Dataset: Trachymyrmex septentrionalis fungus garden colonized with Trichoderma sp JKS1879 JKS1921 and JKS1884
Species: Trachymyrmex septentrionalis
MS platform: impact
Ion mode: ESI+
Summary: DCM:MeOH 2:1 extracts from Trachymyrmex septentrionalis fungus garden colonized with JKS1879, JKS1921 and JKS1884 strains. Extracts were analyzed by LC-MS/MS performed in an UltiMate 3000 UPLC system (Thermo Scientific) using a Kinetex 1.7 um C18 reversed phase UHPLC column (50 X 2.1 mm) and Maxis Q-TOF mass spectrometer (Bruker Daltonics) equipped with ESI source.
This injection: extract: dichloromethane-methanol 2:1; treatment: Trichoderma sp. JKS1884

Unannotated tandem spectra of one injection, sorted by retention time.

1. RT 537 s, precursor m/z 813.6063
(184.0740 m/z, 4) | (389.1760 m/z, 3) | (411.3037 m/z, 2) | (571.3873 m/z, 4) | (683.4706 m/z, 100) | (684.4742 m/z, 44) | (685.4774 m/z, 6) | (795.5993 m/z, 3) | (813.6052 m/z, 42)

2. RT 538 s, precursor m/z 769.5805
(184.0757 m/z, 19) | (345.1510 m/z, 5) | (527.3563 m/z, 5) | (555.3857 m/z, 2) | (639.4451 m/z, 100) | (640.4484 m/z, 34) | (641.4525 m/z, 9) | (751.5696 m/z, 3) | (752.5754 m/z, 2) | (769.5810 m/z, 43)

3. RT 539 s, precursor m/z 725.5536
(197.0787 m/z, 25) | (241.1039 m/z, 18) | (301.1249 m/z, 98) | (302.1295 m/z, 16) | (323.2562 m/z, 16) | (339.2512 m/z, 15) | (385.2190 m/z, 22) | (411.3071 m/z, 15) | (483.3299 m/z, 47) | (511.3595 m/z, 15) | (553.4077 m/z, 15) | (595.4192 m/z, 100) | (596.4237 m/z, 36) | (725.5564 m/z, 87)

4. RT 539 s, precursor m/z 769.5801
(184.0751 m/z, 26) | (345.1511 m/z, 4) | (527.3578 m/z, 4) | (639.4445 m/z, 100) | (640.4493 m/z, 39) | (641.4548 m/z, 6) | (751.5733 m/z, 3) | (769.5839 m/z, 27)

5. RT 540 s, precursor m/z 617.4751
(177.1292 m/z, 1) | (207.0990 m/z, 5) | (303.2304 m/z, 1) | (319.2267 m/z, 1) | (335.2152 m/z, 1) | (337.2368 m/z, 1) | (341.2664 m/z, 1) | (449.2788 m/z, 1) | (477.9900 m/z, 1) | (540.0046 m/z, 2) | (558.0175 m/z, 1) | (615.4615 m/z, 1) | (617.4749 m/z, 100)

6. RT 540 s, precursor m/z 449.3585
(139.0776 m/z, 1) | (145.1049 m/z, 1) | (148.1280 m/z, 1) | (149.1335 m/z, 1) | (167.0410 m/z, 1) | (181.1286 m/z, 1) | (214.1911 m/z, 1) | (219.2307 m/z, 1) | (295.2380 m/z, 1) | (308.2980 m/z, 1) | (361.2317 m/z, 1) | (383.3936 m/z, 1) | (447.2789 m/z, 1) | (449.3586 m/z, 100)

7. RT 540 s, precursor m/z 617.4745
(207.0995 m/z, 4) | (319.2223 m/z, 1) | (341.2603 m/z, 1) | (477.9883 m/z, 1) | (540.0027 m/z, 2) | (558.0164 m/z, 1) | (615.4502 m/z, 1) | (617.4740 m/z, 100)

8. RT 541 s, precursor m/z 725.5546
(301.1245 m/z, 4) | (337.2737 m/z, 3) | (339.2879 m/z, 3) | (483.3293 m/z, 4) | (595.4166 m/z, 100) | (596.4207 m/z, 32) | (597.4255 m/z, 7) | (707.5453 m/z, 4) | (725.5536 m/z, 25)

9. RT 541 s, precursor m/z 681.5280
(169.0494 m/z, 13) | (197.0796 m/z, 22) | (198.0883 m/z, 16) | (213.0737 m/z, 15) | (257.0996 m/z, 100) | (341.1930 m/z, 14) | (367.2809 m/z, 18) | (439.2998 m/z, 58) | (440.3053 m/z, 15) | (453.3167 m/z, 17) | (467.3339 m/z, 15) | (509.3792 m/z, 17) | (551.3907 m/z, 13) | (681.5269 m/z, 61)

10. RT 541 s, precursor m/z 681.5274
(169.0486 m/z, 15) | (197.0795 m/z, 25) | (198.0871 m/z, 16) | (213.0754 m/z, 13) | (257.0994 m/z, 100) | (367.2810 m/z, 17) | (439.3019 m/z, 66) | (440.3066 m/z, 16) | (453.3193 m/z, 16) | (509.3812 m/z, 17) | (551.3906 m/z, 67) | (552.3978 m/z, 22) | (663.5192 m/z, 15) | (681.5259 m/z, 62)

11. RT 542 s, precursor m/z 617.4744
(207.1004 m/z, 2) | (333.2005 m/z, 1) | (393.9696 m/z, 1) | (429.3172 m/z, 1) | (471.3316 m/z, 1) | (472.3282 m/z, 1) | (475.9920 m/z, 1) | (477.9854 m/z, 1) | (540.0043 m/z, 3) | (558.0132 m/z, 1) | (614.5110 m/z, 1) | (615.4958 m/z, 1) | (617.4742 m/z, 100)

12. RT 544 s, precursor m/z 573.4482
(147.1200 m/z, 1) | (149.1369 m/z, 1) | (295.2269 m/z, 1) | (315.1878 m/z, 1) | (317.2082 m/z, 1) | (427.2975 m/z, 1) | (571.4460 m/z, 1) | (573.4473 m/z, 100)

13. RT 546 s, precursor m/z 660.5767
(95.0935 m/z, 5) | (185.1252 m/z, 5) | (199.1347 m/z, 35) | (245.2220 m/z, 7) | (307.2617 m/z, 40) | (308.2639 m/z, 12) | (323.2584 m/z, 7) | (557.4505 m/z, 5) | (575.4169 m/z, 5) | (617.4655 m/z, 6) | (645.5219 m/z, 4) | (657.5291 m/z, 100) | (658.4706 m/z, 4) | (658.5319 m/z, 57)

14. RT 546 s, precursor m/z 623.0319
(331.9566 m/z, 14) | (351.9565 m/z, 8) | (393.9702 m/z, 26) | (413.9714 m/z, 10) | (415.9694 m/z, 16) | (455.9869 m/z, 17) | (475.9913 m/z, 21) | (477.9865 m/z, 45) | (540.0045 m/z, 100) | (541.0092 m/z, 12) | (558.0161 m/z, 31) | (620.7043 m/z, 17) | (621.5012 m/z, 18) | (623.0309 m/z, 82)

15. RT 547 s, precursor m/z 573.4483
(317.2042 m/z, 1) | (405.2597 m/z, 1) | (570.4741 m/z, 1) | (571.4784 m/z, 1) | (573.4471 m/z, 100)

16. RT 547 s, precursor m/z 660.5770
(95.0934 m/z, 5) | (109.1059 m/z, 14) | (199.1356 m/z, 21) | (239.1285 m/z, 10) | (241.1492 m/z, 6) | (263.2365 m/z, 14) | (307.2631 m/z, 36) | (308.2634 m/z, 5) | (323.2615 m/z, 7) | (403.2501 m/z, 5) | (457.3543 m/z, 6) | (575.4365 m/z, 8) | (657.5280 m/z, 100) | (658.5341 m/z, 75)

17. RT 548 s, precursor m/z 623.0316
(331.9546 m/z, 14) | (351.9594 m/z, 10) | (393.9686 m/z, 25) | (413.9758 m/z, 16) | (415.9718 m/z, 16) | (455.9857 m/z, 25) | (475.9927 m/z, 27) | (477.9892 m/z, 42) | (540.0046 m/z, 100) | (541.0063 m/z, 14) | (558.0150 m/z, 34) | (620.7041 m/z, 18) | (621.5068 m/z, 18) | (623.0310 m/z, 96)

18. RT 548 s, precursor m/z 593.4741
(140.0469 m/z, 11) | (169.0491 m/z, 86) | (295.1872 m/z, 13) | (351.2497 m/z, 100) | (352.2531 m/z, 20) | (365.2654 m/z, 23) | (379.2812 m/z, 13) | (393.2968 m/z, 14) | (421.3264 m/z, 26) | (451.3376 m/z, 18) | (463.3391 m/z, 16) | (575.4645 m/z, 28) | (576.4680 m/z, 12) | (593.4745 m/z, 31)

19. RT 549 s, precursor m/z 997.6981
(317.2037 m/z, 24) | (335.2178 m/z, 40) | (597.3786 m/z, 31) | (669.3928 m/z, 28) | (739.4791 m/z, 33) | (757.4886 m/z, 30) | (779.5181 m/z, 26) | (821.5164 m/z, 53) | (822.5193 m/z, 23) | (891.5997 m/z, 37) | (909.6071 m/z, 100) | (910.6119 m/z, 50) | (911.6160 m/z, 27) | (997.7001 m/z, 68)

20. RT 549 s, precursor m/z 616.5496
(175.1481 m/z, 9) | (179.1754 m/z, 11) | (185.1350 m/z, 8) | (187.1520 m/z, 9) | (199.1347 m/z, 68) | (200.1399 m/z, 16) | (245.2270 m/z, 16) | (263.2405 m/z, 9) | (307.2613 m/z, 31) | (308.2758 m/z, 9) | (323.2550 m/z, 13) | (573.4534 m/z, 12) | (613.4981 m/z, 100) | (614.5041 m/z, 55)

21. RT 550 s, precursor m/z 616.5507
(109.1028 m/z, 17) | (121.1057 m/z, 26) | (141.0939 m/z, 17) | (199.1354 m/z, 61) | (215.0921 m/z, 18) | (245.2274 m/z, 20) | (263.2323 m/z, 50) | (307.2632 m/z, 80) | (323.2571 m/z, 40) | (433.3057 m/z, 23) | (445.3089 m/z, 15) | (573.4482 m/z, 18) | (613.4955 m/z, 100) | (614.5070 m/z, 70)

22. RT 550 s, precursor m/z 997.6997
(335.2188 m/z, 40) | (557.3465 m/z, 30) | (629.3657 m/z, 58) | (669.4001 m/z, 58) | (757.4812 m/z, 31) | (763.4747 m/z, 39) | (781.4862 m/z, 100) | (782.4906 m/z, 58) | (821.5173 m/z, 33) | (851.5685 m/z, 40) | (869.5769 m/z, 40) | (909.6064 m/z, 81) | (910.6094 m/z, 62) | (997.7006 m/z, 64)

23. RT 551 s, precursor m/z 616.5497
(175.1460 m/z, 20) | (195.1009 m/z, 24) | (199.1352 m/z, 56) | (255.2330 m/z, 22) | (263.2382 m/z, 25) | (275.1256 m/z, 22) | (279.2347 m/z, 27) | (307.2620 m/z, 100) | (308.2653 m/z, 46) | (323.2531 m/z, 47) | (335.2157 m/z, 54) | (573.4476 m/z, 23) | (613.5037 m/z, 56) | (614.5034 m/z, 100)

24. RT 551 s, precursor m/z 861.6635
(133.0877 m/z, 1) | (177.1153 m/z, 1) | (227.1297 m/z, 1) | (269.1647 m/z, 1) | (503.2996 m/z, 1) | (505.3067 m/z, 1) | (545.3781 m/z, 1) | (603.5290 m/z, 1) | (858.6188 m/z, 1) | (859.6352 m/z, 1) | (861.6636 m/z, 100)

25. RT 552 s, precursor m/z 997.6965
(335.2209 m/z, 58) | (389.2293 m/z, 40) | (445.2524 m/z, 66) | (629.3648 m/z, 77) | (669.4037 m/z, 67) | (739.4716 m/z, 46) | (757.4835 m/z, 63) | (781.4853 m/z, 100) | (869.5768 m/z, 68) | (870.5709 m/z, 42) | (909.6085 m/z, 78) | (910.6216 m/z, 40) | (911.6207 m/z, 44) | (997.7003 m/z, 86)

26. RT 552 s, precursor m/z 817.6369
(133.0905 m/z, 1) | (177.1151 m/z, 1) | (460.2796 m/z, 1) | (817.6364 m/z, 100)

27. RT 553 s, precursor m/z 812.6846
(133.0877 m/z, 100) | (134.0916 m/z, 10) | (175.0974 m/z, 5) | (177.1134 m/z, 66) | (178.1152 m/z, 9) | (184.0729 m/z, 11) | (221.1385 m/z, 15) | (265.1627 m/z, 5) | (309.1880 m/z, 6) | (327.2006 m/z, 5) | (415.2492 m/z, 9) | (459.2767 m/z, 65) | (460.2826 m/z, 10) | (812.6785 m/z, 31)

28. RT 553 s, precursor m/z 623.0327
(331.9523 m/z, 16) | (393.9670 m/z, 30) | (415.9735 m/z, 18) | (455.9843 m/z, 20) | (475.9911 m/z, 28) | (477.9879 m/z, 38) | (540.0041 m/z, 99) | (541.0046 m/z, 14) | (558.0134 m/z, 35) | (619.4900 m/z, 22) | (620.4907 m/z, 23) | (620.7020 m/z, 24) | (621.5050 m/z, 53) | (623.0320 m/z, 100)

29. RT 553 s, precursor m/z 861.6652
(105.0733 m/z, 4) | (131.0829 m/z, 3) | (153.0940 m/z, 3) | (184.0786 m/z, 3) | (277.2190 m/z, 7) | (293.2142 m/z, 3) | (603.5223 m/z, 3) | (683.4460 m/z, 3) | (688.4196 m/z, 3) | (729.4579 m/z, 3) | (857.6370 m/z, 4) | (858.5587 m/z, 3) | (859.6089 m/z, 4) | (861.6631 m/z, 100)

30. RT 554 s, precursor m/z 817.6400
(177.1145 m/z, 1) | (817.6354 m/z, 100)

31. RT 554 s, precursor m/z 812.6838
(133.0897 m/z, 100) | (134.0933 m/z, 7) | (177.1147 m/z, 73) | (178.1224 m/z, 6) | (184.0785 m/z, 17) | (221.1378 m/z, 16) | (265.1634 m/z, 10) | (283.1733 m/z, 8) | (327.1953 m/z, 6) | (371.2284 m/z, 6) | (415.2481 m/z, 10) | (459.2813 m/z, 83) | (460.2863 m/z, 15) | (812.6821 m/z, 38)

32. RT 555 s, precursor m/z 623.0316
(331.9557 m/z, 12) | (393.9706 m/z, 20) | (413.9777 m/z, 12) | (415.9704 m/z, 18) | (455.9862 m/z, 21) | (475.9949 m/z, 23) | (477.9883 m/z, 40) | (540.0052 m/z, 88) | (558.0161 m/z, 33) | (619.4905 m/z, 19) | (620.4955 m/z, 23) | (620.7040 m/z, 25) | (621.4982 m/z, 16) | (623.0320 m/z, 100)

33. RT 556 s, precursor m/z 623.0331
(331.9524 m/z, 13) | (393.9681 m/z, 25) | (413.9768 m/z, 13) | (415.9730 m/z, 14) | (455.9861 m/z, 17) | (475.9933 m/z, 25) | (477.9886 m/z, 40) | (540.0049 m/z, 100) | (558.0145 m/z, 32) | (619.4921 m/z, 26) | (620.4950 m/z, 33) | (620.7060 m/z, 23) | (621.4975 m/z, 18) | (623.0328 m/z, 87)

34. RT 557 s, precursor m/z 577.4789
(270.3158 m/z, 2) | (300.3256 m/z, 3) | (318.2143 m/z, 2) | (319.2206 m/z, 2) | (574.4484 m/z, 4) | (575.4648 m/z, 89) | (577.4783 m/z, 100)

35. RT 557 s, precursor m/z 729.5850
(184.0753 m/z, 1) | (337.2732 m/z, 1) | (339.2874 m/z, 1) | (729.5854 m/z, 100)

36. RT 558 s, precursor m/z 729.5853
(184.0761 m/z, 1) | (729.5852 m/z, 100)

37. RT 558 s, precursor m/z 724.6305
(133.0893 m/z, 91) | (134.0922 m/z, 7) | (177.1142 m/z, 66) | (178.1188 m/z, 6) | (195.1241 m/z, 3) | (221.1384 m/z, 19) | (239.1514 m/z, 5) | (283.1745 m/z, 12) | (327.1991 m/z, 11) | (337.2710 m/z, 3) | (339.2891 m/z, 3) | (371.2269 m/z, 100) | (372.2290 m/z, 23) | (724.6324 m/z, 34)

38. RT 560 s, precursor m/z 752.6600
(109.1064 m/z, 7) | (133.0892 m/z, 66) | (164.0086 m/z, 9) | (177.1136 m/z, 44) | (221.1413 m/z, 15) | (239.1490 m/z, 8) | (241.2140 m/z, 16) | (242.2251 m/z, 9) | (283.1728 m/z, 10) | (327.1995 m/z, 13) | (371.2261 m/z, 80) | (372.2278 m/z, 12) | (609.4396 m/z, 7) | (752.6653 m/z, 100)

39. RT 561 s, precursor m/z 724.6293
(133.0892 m/z, 100) | (134.0923 m/z, 5) | (177.1143 m/z, 55) | (178.1169 m/z, 6) | (195.1261 m/z, 4) | (221.1394 m/z, 12) | (239.1516 m/z, 6) | (265.1668 m/z, 4) | (283.1745 m/z, 10) | (327.2007 m/z, 30) | (337.2726 m/z, 4) | (371.2261 m/z, 85) | (372.2323 m/z, 15) | (724.6274 m/z, 19)

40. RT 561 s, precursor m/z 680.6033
(133.0892 m/z, 51) | (134.0924 m/z, 4) | (177.1143 m/z, 33) | (178.1175 m/z, 4) | (195.1228 m/z, 3) | (221.1389 m/z, 8) | (239.1491 m/z, 10) | (283.1741 m/z, 10) | (327.2005 m/z, 100) | (328.2046 m/z, 14) | (680.6018 m/z, 19)

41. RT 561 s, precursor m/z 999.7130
(335.2174 m/z, 35) | (629.3627 m/z, 31) | (669.3982 m/z, 34) | (739.4709 m/z, 25) | (757.4850 m/z, 25) | (763.4761 m/z, 24) | (781.4886 m/z, 78) | (782.4836 m/z, 40) | (823.5331 m/z, 35) | (869.5776 m/z, 34) | (893.6161 m/z, 31) | (911.6260 m/z, 100) | (912.6272 m/z, 48) | (999.7162 m/z, 46)

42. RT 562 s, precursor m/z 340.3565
(97.1084 m/z, 1) | (98.1045 m/z, 1) | (111.1189 m/z, 1) | (112.1144 m/z, 1) | (140.1461 m/z, 1) | (186.1859 m/z, 1) | (200.2020 m/z, 1) | (214.2181 m/z, 1) | (224.2352 m/z, 1) | (280.3097 m/z, 1) | (294.3182 m/z, 1) | (322.3446 m/z, 10) | (323.3499 m/z, 2) | (340.3561 m/z, 100)

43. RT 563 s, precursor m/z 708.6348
(133.0895 m/z, 36) | (177.1140 m/z, 39) | (178.1220 m/z, 5) | (184.0765 m/z, 3) | (207.1262 m/z, 4) | (221.1377 m/z, 3) | (239.1515 m/z, 12) | (241.2169 m/z, 7) | (283.1713 m/z, 8) | (300.3297 m/z, 4) | (327.2014 m/z, 96) | (328.2036 m/z, 12) | (495.2664 m/z, 7) | (708.6354 m/z, 100)

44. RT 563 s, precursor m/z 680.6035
(133.0893 m/z, 59) | (134.0927 m/z, 3) | (177.1145 m/z, 36) | (178.1179 m/z, 2) | (195.1233 m/z, 3) | (221.1391 m/z, 6) | (239.1481 m/z, 10) | (283.1738 m/z, 12) | (327.2006 m/z, 100) | (328.2041 m/z, 12) | (329.2056 m/z, 2) | (680.6008 m/z, 17)

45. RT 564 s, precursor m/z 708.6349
(133.0886 m/z, 62) | (151.1001 m/z, 5) | (177.1154 m/z, 28) | (178.1189 m/z, 4) | (184.0714 m/z, 5) | (221.1375 m/z, 6) | (239.1460 m/z, 11) | (240.1505 m/z, 5) | (241.2155 m/z, 24) | (283.1761 m/z, 6) | (327.2007 m/z, 100) | (328.2003 m/z, 9) | (551.3279 m/z, 6) | (708.6395 m/z, 79)

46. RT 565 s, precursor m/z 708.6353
(133.0896 m/z, 44) | (177.1164 m/z, 26) | (177.1676 m/z, 8) | (222.1500 m/z, 9) | (241.2173 m/z, 45) | (242.2227 m/z, 13) | (283.1761 m/z, 18) | (300.3257 m/z, 14) | (325.2187 m/z, 15) | (327.1997 m/z, 79) | (328.2034 m/z, 15) | (551.3342 m/z, 9) | (705.5339 m/z, 12) | (708.6373 m/z, 100)

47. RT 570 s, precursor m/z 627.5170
(231.0988 m/z, 1) | (265.1101 m/z, 1) | (282.2729 m/z, 1) | (327.2531 m/z, 2) | (341.2646 m/z, 2) | (343.2202 m/z, 2) | (369.3988 m/z, 1) | (385.2895 m/z, 2) | (542.0120 m/z, 1) | (624.0410 m/z, 1) | (624.6657 m/z, 1) | (625.0296 m/z, 1) | (625.4979 m/z, 28) | (627.5159 m/z, 100)

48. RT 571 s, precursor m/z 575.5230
(121.1083 m/z, 3) | (133.0897 m/z, 58) | (134.0925 m/z, 5) | (149.1370 m/z, 4) | (151.1012 m/z, 10) | (177.1143 m/z, 24) | (195.1239 m/z, 21) | (239.1489 m/z, 100) | (240.1507 m/z, 5) | (241.2193 m/z, 3) | (317.2150 m/z, 3) | (319.2210 m/z, 5) | (326.3769 m/z, 5) | (573.4404 m/z, 4)

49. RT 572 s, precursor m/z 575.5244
(95.0908 m/z, 3) | (131.0739 m/z, 2) | (133.0892 m/z, 50) | (134.0931 m/z, 6) | (151.1031 m/z, 5) | (177.1149 m/z, 20) | (195.1238 m/z, 24) | (221.1396 m/z, 4) | (239.1097 m/z, 3) | (239.1498 m/z, 100) | (240.1519 m/z, 9) | (317.2016 m/z, 3) | (319.2182 m/z, 2) | (573.4449 m/z, 4)

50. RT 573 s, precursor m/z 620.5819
(133.0898 m/z, 24) | (177.1140 m/z, 10) | (195.1238 m/z, 10) | (239.1492 m/z, 100) | (240.1540 m/z, 13) | (393.9688 m/z, 10) | (413.9749 m/z, 7) | (415.9723 m/z, 7) | (455.9885 m/z, 11) | (475.9923 m/z, 9) | (477.9860 m/z, 20) | (540.0045 m/z, 43) | (558.0186 m/z, 22) | (620.5798 m/z, 43)

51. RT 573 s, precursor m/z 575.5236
(133.0889 m/z, 60) | (134.0953 m/z, 5) | (151.0983 m/z, 12) | (177.1148 m/z, 20) | (178.1130 m/z, 4) | (195.1246 m/z, 32) | (221.1350 m/z, 3) | (239.1498 m/z, 100) | (240.1494 m/z, 15) | (241.2161 m/z, 4) | (319.2252 m/z, 5) | (326.3742 m/z, 3) | (573.4633 m/z, 5) | (573.5386 m/z, 2)

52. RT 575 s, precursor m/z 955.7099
(119.0501 m/z, 3) | (163.0994 m/z, 4) | (179.1096 m/z, 3) | (191.0704 m/z, 4) | (191.1093 m/z, 3) | (226.1181 m/z, 4) | (269.2469 m/z, 6) | (275.1982 m/z, 3) | (277.2175 m/z, 4) | (307.2632 m/z, 13) | (339.2081 m/z, 4) | (439.3867 m/z, 3) | (547.3114 m/z, 4) | (955.7067 m/z, 100)

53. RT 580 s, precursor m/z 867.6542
(175.0928 m/z, 1) | (249.0981 m/z, 1) | (266.1767 m/z, 1) | (269.2471 m/z, 5) | (279.1543 m/z, 1) | (307.2618 m/z, 4) | (308.2642 m/z, 2) | (340.3976 m/z, 1) | (356.4040 m/z, 1) | (467.3416 m/z, 1) | (639.4417 m/z, 1) | (671.4423 m/z, 1) | (865.5999 m/z, 1) | (867.6548 m/z, 100)

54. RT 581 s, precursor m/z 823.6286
(269.2455 m/z, 2) | (307.2622 m/z, 2) | (308.2673 m/z, 3) | (823.6272 m/z, 100)

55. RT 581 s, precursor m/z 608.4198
(169.0491 m/z, 4) | (267.2667 m/z, 3) | (283.2632 m/z, 6) | (284.2617 m/z, 6) | (284.2921 m/z, 4) | (296.3330 m/z, 4) | (351.2450 m/z, 3) | (352.3864 m/z, 4) | (605.4101 m/z, 4) | (605.6395 m/z, 3) | (605.6741 m/z, 3) | (606.4225 m/z, 4) | (606.6554 m/z, 100) | (608.4180 m/z, 96)

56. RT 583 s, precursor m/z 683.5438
(155.1067 m/z, 1) | (219.1290 m/z, 1) | (221.1354 m/z, 1) | (245.1387 m/z, 1) | (255.2318 m/z, 1) | (257.2415 m/z, 1) | (307.0811 m/z, 1) | (314.3394 m/z, 2) | (423.2786 m/z, 1) | (441.3120 m/z, 1) | (503.0359 m/z, 1) | (643.3642 m/z, 1) | (680.6037 m/z, 1) | (683.5428 m/z, 100)

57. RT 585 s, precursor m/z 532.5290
(107.0737 m/z, 3) | (121.1073 m/z, 3) | (133.0919 m/z, 21) | (151.1001 m/z, 100) | (152.1029 m/z, 10) | (195.1207 m/z, 8) | (241.2134 m/z, 4) | (242.2541 m/z, 3) | (282.3226 m/z, 4) | (284.3296 m/z, 31) | (354.8054 m/z, 3) | (378.3953 m/z, 3) | (473.4461 m/z, 3) | (532.5320 m/z, 10)

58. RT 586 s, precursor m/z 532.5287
(106.0807 m/z, 3) | (107.0766 m/z, 2) | (133.0905 m/z, 11) | (151.0608 m/z, 3) | (151.0986 m/z, 100) | (152.1026 m/z, 7) | (177.1207 m/z, 3) | (250.2541 m/z, 2) | (282.3112 m/z, 9) | (284.3322 m/z, 28) | (347.3622 m/z, 2) | (354.8082 m/z, 2) | (408.7827 m/z, 3) | (532.5229 m/z, 9)

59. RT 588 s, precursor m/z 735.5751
(269.2473 m/z, 2) | (307.2654 m/z, 1) | (308.2657 m/z, 1) | (735.5750 m/z, 100)

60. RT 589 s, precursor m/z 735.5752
(269.2459 m/z, 2) | (307.2612 m/z, 1) | (308.2668 m/z, 1) | (735.5755 m/z, 100)
